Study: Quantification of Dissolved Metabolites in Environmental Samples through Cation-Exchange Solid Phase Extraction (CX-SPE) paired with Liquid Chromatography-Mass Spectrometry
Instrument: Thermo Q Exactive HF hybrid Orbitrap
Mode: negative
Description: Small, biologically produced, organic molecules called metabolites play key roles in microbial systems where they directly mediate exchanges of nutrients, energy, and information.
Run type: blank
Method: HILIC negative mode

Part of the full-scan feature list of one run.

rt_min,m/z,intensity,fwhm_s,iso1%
1.46,317.086,5.2e4,6,-
1.46,343.102,5.0e4,8,-
1.48,301.109,3.1e5,19,-
1.48,299.130,2.5e5,18,-
1.48,329.140,1.8e5,18,-
1.48,315.161,1.6e5,18,-
1.48,311.130,1.6e5,16,-
1.48,301.182,1.6e5,9,-
1.48,331.156,1.6e5,20,-
1.48,99.081,1.6e5,6,-
1.48,195.139,1.5e5,8,-
1.48,325.110,1.3e5,13,-
1.48,343.156,1.2e5,18,-
1.48,179.144,1.1e5,5,-
1.48,329.104,1.1e5,16,-
1.48,343.066,1.1e5,8,-
1.48,272.061,1.0e5,5,-
1.48,373.040,9.2e4,6,-
1.48,465.139,9.1e4,7,-
1.48,307.065,9.0e4,6,-
1.48,359.061,8.8e4,7,-
1.48,169.061,8.3e4,5,-
1.48,353.141,7.5e4,7,-
1.48,299.166,7.3e4,11,-
1.48,204.067,6.8e4,4,-
1.48,361.079,6.6e4,9,-
1.48,345.045,5.7e4,4,-
1.48,234.150,5.5e4,6,-
1.49,235.098,3.3e5,21,-
1.49,281.083,3.0e5,8,-
1.49,303.125,2.8e5,20,-
1.49,303.071,2.2e5,8,-
1.49,229.018,2.0e5,8,-
1.49,295.099,2.0e5,11,-
1.49,249.150,1.8e5,18,-
1.49,225.016,1.4e5,8,-
1.49,257.155,1.3e5,11,-
1.49,341.141,1.0e5,14,-
1.49,248.081,8.8e4,11,-
1.49,236.057,6.8e4,6,-
1.49,263.057,6.3e4,6,-
1.49,359.188,6.3e4,11,-
1.51,220.995,1.7e5,8,-
1.51,287.166,1.6e5,16,-
1.51,290.086,1.3e5,7,-
1.51,171.102,8.8e4,8,-
1.51,269.049,8.3e4,5,-
1.51,267.161,7.8e4,8,-
1.53,107.024,3.5e5,16,-
1.53,138.067,3.2e5,7,-
1.53,96.056,3.1e5,16,-
1.53,281.151,3.0e5,8,-
1.53,289.055,2.9e5,7,-
1.53,134.072,2.6e5,33,-
1.53,108.056,2.3e5,17,-
1.53,108.019,1.9e5,19,-
1.53,202.074,1.6e5,14,-
1.53,263.130,1.6e5,21,-
1.53,317.050,1.5e5,9,-
1.53,161.046,1.4e5,6,-
1.53,333.135,1.2e5,24,-
1.53,281.140,1.2e5,15,-
1.53,339.201,1.1e5,14,-
1.53,328.029,9.0e4,7,-
1.54,221.046,3.5e5,7,-
1.54,279.104,2.7e5,9,-
1.54,317.140,2.7e5,19,-
1.54,315.071,2.7e5,15,-
1.54,315.034,1.8e5,13,-
1.54,231.139,1.5e5,14,-
1.54,215.054,1.4e5,7,-
1.54,279.161,1.4e5,20,-
1.54,178.087,1.2e5,4,-
1.54,317.104,1.2e5,25,-
1.54,333.172,1.1e5,17,-
1.54,327.161,1.0e5,12,-
1.54,307.099,1.0e5,9,-
1.54,265.109,1.0e5,32,-
1.54,328.156,9.9e4,24,-
1.54,185.154,9.8e4,10,-
1.54,266.104,9.6e4,14,-
1.54,305.177,9.6e4,25,-
1.54,288.133,8.7e4,8,-
1.54,355.156,8.4e4,11,-
1.56,225.092,3.4e5,7,-
1.56,261.078,3.1e5,21,-
1.56,277.109,3.0e5,19,-
1.56,301.145,2.8e5,16,-
1.56,275.130,2.8e5,22,-
1.56,247.062,2.7e5,16,-
1.56,285.114,2.7e5,17,-
1.56,267.103,2.7e5,10,-
1.56,315.125,2.7e5,17,-
1.56,303.161,2.6e5,16,-
1.56,285.150,2.0e5,15,-
1.56,305.140,2.0e5,19,-
1.56,329.050,1.9e5,13,-
1.56,327.125,1.8e5,16,-
1.56,206.979,1.7e5,5,-
1.56,331.120,1.7e5,20,-
1.56,293.140,1.7e5,6,-
1.56,193.069,1.6e5,7,-
1.56,291.161,1.6e5,18,-
1.56,313.109,1.6e5,20,-
1.56,170.028,1.5e5,6,-
1.56,224.020,1.4e5,8,-
1.56,255.034,1.3e5,22,-
1.56,311.094,1.3e5,13,-
1.56,225.150,1.3e5,15,-
1.56,261.150,1.2e5,13,-
1.56,343.120,1.1e5,18,-
1.56,307.156,1.1e5,16,-
1.56,297.152,9.9e4,19,-
1.56,309.080,9.6e4,10,-
1.56,164.035,9.3e4,6,-
1.56,152.035,9.1e4,11,-
1.56,331.192,8.7e4,11,-
1.56,293.104,8.6e4,12,-
1.56,310.146,8.5e4,5,-
1.56,289.182,8.0e4,13,-
1.57,208.061,3.4e5,10,-
1.57,190.026,3.4e5,5,-
1.57,347.056,3.1e5,9,-
1.57,65.997,2.8e5,14,-
1.57,329.086,2.6e5,5,-
1.57,291.124,2.6e5,16,-
1.57,247.134,2.5e5,7,-
1.57,243.139,2.5e5,14,-
1.57,283.098,2.1e5,9,-
1.57,339.067,1.8e5,6,-
1.57,273.150,1.7e5,17,-
1.57,241.124,1.7e5,7,-
1.57,317.177,1.6e5,20,-
1.57,259.062,1.6e5,19,-
1.57,74.024,1.5e5,11,-
1.57,299.093,1.3e5,25,-
1.57,288.125,1.2e5,17,-
1.57,251.093,1.1e5,21,-
1.57,149.097,1.1e5,26,-
1.57,262.073,1.1e5,13,-
1.57,111.019,9.0e4,5,-
1.57,222.041,8.4e4,6,-
1.59,61.115,3.6e5,7,-
1.59,303.034,3.4e5,5,-
1.59,213.150,3.2e5,8,-
1.59,173.118,2.5e5,10,-
1.59,212.874,2.2e5,6,-
1.59,69.008,2.0e5,11,-
1.59,211.281,1.8e5,8,-
1.59,207.030,1.6e5,10,-
1.59,319.156,1.5e5,19,-
1.59,243.034,1.5e5,8,-
1.59,319.120,1.3e5,22,-
1.59,156.056,1.1e5,16,-
1.59,307.119,1.0e5,28,-
1.59,263.166,9.0e4,15,-
1.59,163.112,8.4e4,14,-
1.60,297.114,3.4e5,16,-
1.60,259.134,2.9e5,12,-
1.60,249.114,2.9e5,18,-
1.60,205.124,2.8e5,8,-
1.60,287.093,2.7e5,19,-
1.60,289.145,2.6e5,21,-
1.60,215.108,2.5e5,13,-
1.60,233.046,2.4e5,13,-
1.60,329.014,2.2e5,6,-
1.60,243.067,2.1e5,7,-
1.60,273.078,2.1e5,19,-
1.60,221.118,1.9e5,12,-
1.60,237.114,1.7e5,16,-
1.60,283.135,1.7e5,13,-
1.60,308.028,1.7e5,9,-
1.60,303.088,1.5e5,20,-
1.60,239.075,1.5e5,7,-
1.60,84.008,1.4e5,38,-
1.60,309.115,1.3e5,9,-
1.60,347.151,1.2e5,17,-
1.60,267.034,1.1e5,11,-
1.60,315.089,1.1e5,19,-
1.60,321.172,1.0e5,14,-
1.60,135.081,1.0e5,18,-
1.60,180.963,1.0e5,5,-
1.60,277.073,9.6e4,25,-
1.60,213.128,9.4e4,5,-
1.60,329.177,8.9e4,17,-
1.60,278.141,8.2e4,9,-
1.60,101.023,7.3e4,15,-
1.60,290.112,6.4e4,12,-
1.62,271.098,3.1e5,15,-
1.62,229.124,2.7e5,16,-
1.62,231.066,2.2e5,24,-
1.62,201.092,1.9e5,17,-
1.62,283.639,1.9e5,12,-
1.62,305.104,1.9e5,12,-
1.62,201.128,1.6e5,9,-
1.62,239.129,1.5e5,21,-
1.62,283.629,1.4e5,10,-
1.62,345.135,1.4e5,21,-
1.62,199.113,1.4e5,14,-
1.62,299.024,1.2e5,14,-
